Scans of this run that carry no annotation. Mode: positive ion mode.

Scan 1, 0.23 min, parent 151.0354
66.020 51
68.984 133
82.015 149
86.994 613
87.992 52
88.993 116
96.988 155
100.024 233
105.004 999
106.003 97
107.003 118
110.009 194
118.012 58
118.036 114
122.071 48
123.014 504
124.016 80
125.011 56
128.018 473
129.022 81
146.031 226
148.031 56

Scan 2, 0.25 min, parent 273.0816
85.030 127
119.017 131
127.035 184
131.019 168
143.019 774
144.022 181
145.032 166
155.019 326
157.035 166
161.029 999
162.032 194
173.030 667
175.028 140
175.044 141
185.029 443
187.035 218
203.040 331
221.049 320
239.062 413
245.051 127
263.062 698
264.063 183

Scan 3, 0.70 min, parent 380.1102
138.067 221
139.070 56
181.072 999
182.076 116
203.053 912
219.019 63
221.062 142
237.031 173
255.040 245
273.051 627
274.052 61

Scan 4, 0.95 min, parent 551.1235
135.044 91
145.029 71
163.039 999
164.042 112
195.088 547
196.091 45
237.007 21
255.015 40
273.028 44
323.044 23
393.048 55
411.058 91
429.071 130

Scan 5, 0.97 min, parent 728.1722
163.039 999
164.042 103
185.021 64
197.043 29
215.053 95
355.105 110
359.074 45
377.085 941
378.088 98

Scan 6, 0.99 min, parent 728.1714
163.039 999
164.042 73
185.020 48
215.052 78
355.103 120
356.103 24
359.072 35
377.084 935
378.086 108

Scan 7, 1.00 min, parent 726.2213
163.039 999
164.044 89
185.022 31
197.041 34
215.054 48
355.102 122
356.105 31
359.076 22
377.084 492
378.085 30

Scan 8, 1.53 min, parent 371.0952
117.036 49
135.042 132
145.027 98
163.039 999
164.043 136
177.055 53

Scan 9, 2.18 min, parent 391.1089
135.045 34
138.066 130
163.039 101
195.087 999
196.090 93
255.020 24
273.029 34
287.066 33
389.175 36

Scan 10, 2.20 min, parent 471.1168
117.033 37
135.045 81
145.027 103
163.039 999
164.043 88
195.089 104
213.007 46
231.015 35
237.008 32
249.028 56
255.015 53
267.033 43
273.030 127
297.049 47
315.058 66
369.046 35
387.063 34
393.046 36
405.072 45
411.062 124
429.069 172
469.130 149

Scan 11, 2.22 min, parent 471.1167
135.044 122
145.028 65
163.039 999
164.042 123
189.007 44
195.087 86
203.020 32
231.019 73
249.028 48
255.021 42
273.029 104
315.060 41
341.058 59
374.083 32
387.059 36
393.046 66
405.073 65
411.062 130
429.071 153
430.074 36
447.082 33
469.130 192

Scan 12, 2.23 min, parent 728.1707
163.039 278
164.042 27
215.052 21
355.103 60
374.076 23
377.085 999
378.087 121

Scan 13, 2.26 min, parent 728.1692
163.039 286
164.043 23
215.052 25
355.103 44
374.077 20
377.085 999
378.088 117

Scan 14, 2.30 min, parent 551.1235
135.042 24
138.067 23
145.028 28
163.039 621
164.042 60
195.088 999
196.090 105
273.030 26
411.059 37
429.069 41
430.077 20

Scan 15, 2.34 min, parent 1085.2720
163.039 172
164.043 32
355.101 33
374.075 26
377.084 999
378.088 163
379.091 36
747.143 67

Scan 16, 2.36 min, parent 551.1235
135.043 59
145.028 46
163.039 999
164.043 105
165.045 25
195.087 599
196.088 57
237.008 28
255.017 34
273.029 46
393.047 43
411.060 85
429.071 127
430.072 28

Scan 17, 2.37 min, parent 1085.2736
163.039 168
164.042 36
355.104 26
374.076 30
377.084 999
378.088 175
379.088 30
747.145 63
748.146 25

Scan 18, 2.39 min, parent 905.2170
135.047 26
163.039 999
164.042 132
355.104 42
356.107 21
374.078 158
375.081 33
411.059 24
429.069 83
551.127 52
551.625 24
567.104 22
585.115 125
586.115 25
603.120 35
729.134 24
747.147 424
748.145 145
749.152 46
751.131 36

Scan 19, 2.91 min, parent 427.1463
163.040 28
207.088 805
208.088 62
235.084 24
253.093 999
254.097 137
381.143 28
427.145 100

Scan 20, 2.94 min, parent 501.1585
163.040 340
317.082 40
347.097 174
499.141 317
501.157 999

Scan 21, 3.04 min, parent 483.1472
163.041 140
175.040 301
321.096 50
483.147 999

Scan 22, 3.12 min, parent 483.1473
163.038 168
177.055 54
289.080 59
481.132 224
483.148 999

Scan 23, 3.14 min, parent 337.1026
119.050 156
135.045 32
147.044 999
148.049 40
163.038 145

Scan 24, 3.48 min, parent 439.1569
135.045 66
163.039 782
164.043 50
437.236 162
439.157 999

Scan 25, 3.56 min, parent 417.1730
149.057 38
163.039 108
417.172 999

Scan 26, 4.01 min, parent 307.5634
117.035 176
124.989 126
135.044 310
143.003 90
145.029 179
161.014 58
163.038 999
164.045 111
185.013 98
203.022 70
211.028 51
218.998 60
237.008 218
249.027 47
252.975 47
255.017 253
256.020 60
273.025 112

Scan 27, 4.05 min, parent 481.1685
163.039 138
302.041 57
317.066 999
318.068 116
319.072 34
481.168 870

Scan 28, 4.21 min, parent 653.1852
135.044 59
137.024 73
137.060 41
139.037 23
163.039 999
164.042 108
177.053 35
189.051 53
207.065 28
271.097 42
297.076 101
299.089 25
303.044 47
337.088 24
635.155 28

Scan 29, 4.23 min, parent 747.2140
163.040 167
164.045 22
167.071 88
193.086 23
325.095 21
329.065 57
387.176 29
405.190 27
439.103 999
440.107 342
441.108 80

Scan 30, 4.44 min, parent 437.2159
81.035 56
163.041 66
177.165 54
314.127 58
435.211 83
437.214 999

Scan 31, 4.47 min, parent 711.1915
137.023 65
137.061 57
145.031 49
163.039 424
164.042 58
177.055 105
195.090 39
215.036 174
216.036 35
283.058 240
284.056 47
323.064 31
325.011 34
325.070 999
326.073 264
355.082 30
355.119 41

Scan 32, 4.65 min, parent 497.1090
153.056 250
163.039 160
303.050 999
304.056 153
305.057 30
329.031 55
355.044 78
423.072 169
424.075 76
465.083 203
466.086 53
497.109 195

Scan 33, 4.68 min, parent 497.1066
129.105 23
135.113 24
137.025 27
153.056 200
163.038 301
164.044 30
299.092 23
303.050 999
304.054 158
305.058 23
319.082 71
329.029 63
347.033 25
355.040 61
356.053 27
423.073 167
424.075 63
465.083 223
466.083 76
497.107 132

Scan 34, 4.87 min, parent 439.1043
163.038 67
249.032 43
329.065 999
330.070 185
331.072 53
437.216 49
439.102 441

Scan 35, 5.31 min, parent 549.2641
85.026 60
123.116 45
129.054 81
147.064 65
184.072 49
189.164 86
191.180 65
201.005 67
203.177 83
204.185 48
219.019 152
237.030 165
243.018 50
261.028 306
279.039 999
280.044 73
283.033 45
321.051 473
322.056 113
363.063 62
393.352 51
549.265 88

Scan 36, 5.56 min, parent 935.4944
120.079 23
133.051 35
145.048 25
163.040 34
163.065 27
191.182 59
205.194 35
206.199 35
394.355 30
411.369 24
439.353 104
440.363 138
441.359 61
935.499 999

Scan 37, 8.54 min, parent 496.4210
133.085 60
177.111 56
283.174 83
493.330 96
494.338 48
494.565 999

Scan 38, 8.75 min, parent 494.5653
270.312 39
494.565 999

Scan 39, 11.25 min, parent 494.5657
336.805 38
381.798 36
426.790 43
494.568 999

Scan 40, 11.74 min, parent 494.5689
135.003 37
336.807 53
494.566 999

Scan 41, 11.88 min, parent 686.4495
135.001 53
417.240 47
423.264 59
670.786 67
671.114 78
683.444 59
686.450 999

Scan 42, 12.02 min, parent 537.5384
135.004 62
203.053 28
254.250 20
281.296 111
282.279 999
283.283 215
284.289 38
299.305 183
300.310 40
318.796 31
426.798 36
537.535 26

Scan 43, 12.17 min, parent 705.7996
423.265 75
481.806 48
510.318 54
690.131 73
690.454 59
690.798 50
691.132 40
705.799 999

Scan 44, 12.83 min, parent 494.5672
494.569 999

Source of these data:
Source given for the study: food metagenome
Instrument: maXis
Study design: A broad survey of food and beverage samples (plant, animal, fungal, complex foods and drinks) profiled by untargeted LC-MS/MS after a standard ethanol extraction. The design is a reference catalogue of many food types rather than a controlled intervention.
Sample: material: Tea_leaf_unsweetened; extract: ethanol-water (19:1); food category: food_source_plant; method: C18 reverse phase UHPLC, ESI positive, Bruker maXis impact HD; setting: solid material, frozen
Study: GFOP - Food - Beverage - Data set 1
